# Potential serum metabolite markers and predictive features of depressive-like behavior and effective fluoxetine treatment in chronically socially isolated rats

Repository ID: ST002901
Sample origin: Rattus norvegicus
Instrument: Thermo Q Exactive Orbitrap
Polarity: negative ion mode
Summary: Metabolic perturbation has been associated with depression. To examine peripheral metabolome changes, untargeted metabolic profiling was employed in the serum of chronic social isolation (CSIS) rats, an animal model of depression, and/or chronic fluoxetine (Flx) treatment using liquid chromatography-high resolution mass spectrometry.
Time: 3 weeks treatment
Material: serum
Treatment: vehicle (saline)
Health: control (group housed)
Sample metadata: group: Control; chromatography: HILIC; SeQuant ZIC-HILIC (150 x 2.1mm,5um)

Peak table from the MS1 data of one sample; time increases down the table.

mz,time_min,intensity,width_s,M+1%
71.0139,14.10,1.0e5,50,-
232.0941,14.10,2.2e4,27,-
126.9372,14.16,3.3e5,40,-
231.9593,14.16,5.3e4,13,-
126.0209,14.16,3.9e4,40,-
661.3058,14.16,2.7e4,20,89
121.0056,14.16,1.4e4,139,-
145.0994,14.16,1.2e4,30,-
165.0566,14.16,9.6e3,146,-
108.0462,14.16,8.5e3,23,-
103.0411,14.21,5.0e5,113,-
174.0027,14.21,3.5e5,106,-
124.0086,14.21,3.5e4,46,-
258.9156,14.21,3.4e4,116,-
326.9032,14.21,1.9e4,50,-
293.0489,14.21,1.3e4,53,-
269.0253,14.21,1.1e4,43,-
197.0227,14.21,9.5e3,43,-
66.0097,14.27,7.3e4,159,-
89.0025,14.27,6.4e4,43,-
237.0553,14.27,5.2e4,13,-
711.8287,14.27,4.1e4,16,65
129.0206,14.27,3.8e4,43,-
89.0334,14.27,3.8e4,13,-
195.9928,14.27,2.5e4,46,-
74.0249,14.27,1.5e4,53,-
152.0033,14.27,1.3e4,43,-
256.9367,14.27,1.2e4,112,-
306.9992,14.27,1.1e4,53,-
280.0283,14.27,1.1e4,43,-
132.0759,14.27,8.3e3,132,-
135.0311,14.32,2.9e5,53,-
135.9721,14.32,3.6e4,168,-
262.9894,14.32,1.9e4,40,-
711.2201,14.32,1.1e4,17,-
208.9351,14.32,9.8e3,36,-
114.9352,14.32,9.0e3,50,-
392.9110,14.32,8.2e3,83,-
91.0293,14.37,2.3e5,33,-
146.9842,14.37,4.8e4,109,-
324.9239,14.37,1.6e4,50,-
337.0126,14.37,8.9e3,53,-
227.1154,14.43,3.1e5,13,11
89.0343,14.43,4.6e4,40,-
249.0971,14.43,2.2e4,13,-
89.0075,14.43,1.6e4,123,-
295.1021,14.43,9.0e3,13,-
124.0164,14.43,8.9e3,136,-
294.1127,14.49,5.2e4,17,-
243.1712,14.49,2.0e4,13,-
89.0378,14.49,1.3e4,36,-
158.9795,14.54,1.6e5,23,-
242.0521,14.54,4.2e4,116,-
170.9451,14.54,8.3e3,83,-
89.0032,14.60,5.8e4,53,-
215.0334,14.60,5.8e4,122,-
94.9257,14.60,1.6e4,56,-
112.9916,14.60,1.4e4,30,-
221.9738,14.60,1.4e4,13,-
394.8905,14.60,1.4e4,50,-
136.9110,14.60,1.1e4,132,-
340.9601,14.60,1.0e4,86,-
108.0468,14.60,8.8e3,96,-
123.0213,14.60,8.4e3,139,-
238.9319,14.65,8.2e3,53,-
75.0090,14.71,3.6e5,30,-
224.0781,14.71,1.5e5,13,-
268.1036,14.71,8.7e4,13,-
214.0493,14.71,7.4e4,13,-
188.9499,14.71,6.1e4,146,-
216.0460,14.71,2.7e4,13,-
458.2373,14.71,1.6e4,20,-
241.0681,14.71,1.3e4,17,-
144.9605,14.76,3.9e4,146,-
176.8441,14.76,9.8e3,146,-
258.1458,14.82,4.7e4,20,-
253.1192,14.82,9.2e3,30,-
94.0395,14.87,9.5e3,40,-
87.0207,14.87,8.1e3,33,-
201.1363,14.93,3.4e5,13,8
269.1228,14.93,1.5e4,20,-
175.0062,14.93,1.3e4,102,-
165.0566,14.98,9.1e3,66,-
129.0570,15.04,3.1e5,36,-
86.0002,15.04,2.0e5,36,-
116.9084,15.04,1.9e5,179,-
73.9707,15.04,9.5e4,153,-
112.9387,15.04,5.1e4,13,-
92.9285,15.04,2.7e4,106,-
379.9963,15.04,1.7e4,13,-
338.9792,15.04,1.2e4,49,-
164.8919,15.04,1.2e4,89,-
294.1793,15.04,1.2e4,23,-
294.9532,15.04,1.1e4,50,-
175.9695,15.04,9.3e3,56,-
146.9671,15.09,4.2e5,99,-
75.0089,15.09,3.9e5,36,-
130.9848,15.09,1.2e5,56,-
83.0255,15.09,7.8e4,450,-
195.0894,15.09,6.3e4,13,-
119.9482,15.09,6.3e4,99,-
270.9920,15.09,2.7e4,53,-
102.9898,15.09,2.1e4,56,-
234.9548,15.09,1.2e4,116,-
315.0184,15.09,1.2e4,53,-
207.9318,15.09,1.0e4,46,-
631.8056,15.09,9.2e3,23,-
141.8692,15.09,9.1e3,20,-
244.1303,15.09,8.9e3,13,-
205.0028,15.09,8.7e3,53,-
91.0293,15.15,2.3e5,59,-
274.1407,15.15,1.4e5,16,11
89.0347,15.15,4.9e4,46,-
89.0311,15.15,4.7e4,16,-
138.8614,15.15,3.0e4,30,-
129.0206,15.15,2.9e4,30,-
245.1256,15.15,2.7e4,16,-
211.9140,15.15,2.3e4,99,-
132.9824,15.15,2.1e4,56,-
197.9637,15.15,2.0e4,119,-
121.9453,15.15,2.0e4,106,-
296.1226,15.15,1.7e4,10,-
197.0228,15.15,1.5e4,93,-
135.9462,15.15,1.2e4,16,-
75.9666,15.15,9.5e3,53,-
265.1478,15.15,9.4e3,43,-
161.8767,15.15,8.7e3,20,-
121.0723,15.15,8.6e3,129,-
129.0570,15.20,3.0e5,46,-
128.9343,15.20,2.6e5,232,-
89.0020,15.20,5.6e4,23,-
226.9664,15.20,3.3e4,53,22
304.9087,15.20,1.7e4,59,-
272.9589,15.20,9.7e3,43,-
94.9815,15.20,8.8e3,63,-
217.1198,15.26,1.3e5,13,-
315.1673,15.26,6.6e4,16,-
89.0350,15.26,5.5e4,26,-
203.0055,15.26,4.9e4,59,19
223.1092,15.26,4.4e4,20,-
157.0002,15.26,3.4e4,53,16
89.0319,15.26,3.3e4,50,-
148.9507,15.26,1.7e4,63,-
131.9856,15.26,1.7e4,46,-
172.0989,15.26,1.0e4,36,-
208.9615,15.26,8.8e3,36,-
239.0168,15.31,2.1e5,16,-
135.0311,15.31,1.2e5,49,-
221.0605,15.31,6.5e4,13,-
214.1315,15.31,5.2e4,13,-
260.9983,15.31,2.5e4,13,-
159.9830,15.31,2.3e4,59,-
286.1043,15.31,1.8e4,13,-
160.9837,15.31,1.8e4,53,-
213.9111,15.31,1.4e4,99,-
114.9911,15.31,1.3e4,20,-
265.0054,15.31,1.3e4,17,-
243.0237,15.37,9.8e4,16,-
247.0308,15.37,8.2e4,16,-
283.1046,15.37,8.1e4,13,-
254.1122,15.37,3.4e4,13,-
194.1396,15.37,2.2e4,13,-
171.9873,15.37,1.0e4,99,-
101.0254,15.42,3.2e5,69,-
71.0139,15.42,1.2e5,79,-
187.1207,15.42,8.9e4,13,-
172.9950,15.42,1.8e4,66,-
122.0736,15.42,1.6e4,20,-
131.0837,15.42,1.5e4,17,-
166.0630,15.42,1.2e4,27,-
258.1820,15.42,1.2e4,13,-
129.0057,15.42,1.1e4,40,-
89.0092,15.42,9.3e3,69,-
123.0627,15.42,8.3e3,76,-
257.1256,15.48,4.4e4,17,-
160.8979,15.48,3.0e4,142,-
301.1513,15.48,1.3e4,13,-
286.1882,15.53,4.7e4,13,-
284.1614,15.53,1.4e4,33,-
141.0569,15.53,8.0e3,129,-
112.9911,15.59,1.7e4,56,-
180.8795,15.59,1.1e4,56,-
244.1302,15.64,5.0e4,20,-
89.0158,15.64,4.3e4,20,-
112.9834,15.64,1.5e4,106,-
127.0046,15.64,8.7e3,40,-
101.0254,15.70,3.4e5,27,-
302.1468,15.70,1.7e5,13,-
86.0001,15.70,1.7e5,27,-
207.9190,15.70,1.2e4,122,-
157.0516,15.70,1.2e4,361,-
172.1101,15.75,1.4e5,13,-
178.9212,15.75,9.2e4,70,-
145.0994,15.75,6.1e4,20,-
126.8822,15.75,5.7e4,76,-
66.0097,15.75,5.5e4,30,-
216.8944,15.75,2.8e4,33,-
180.9183,15.75,2.7e4,40,-
180.9005,15.75,2.5e4,139,-
232.9756,15.75,1.3e4,50,-
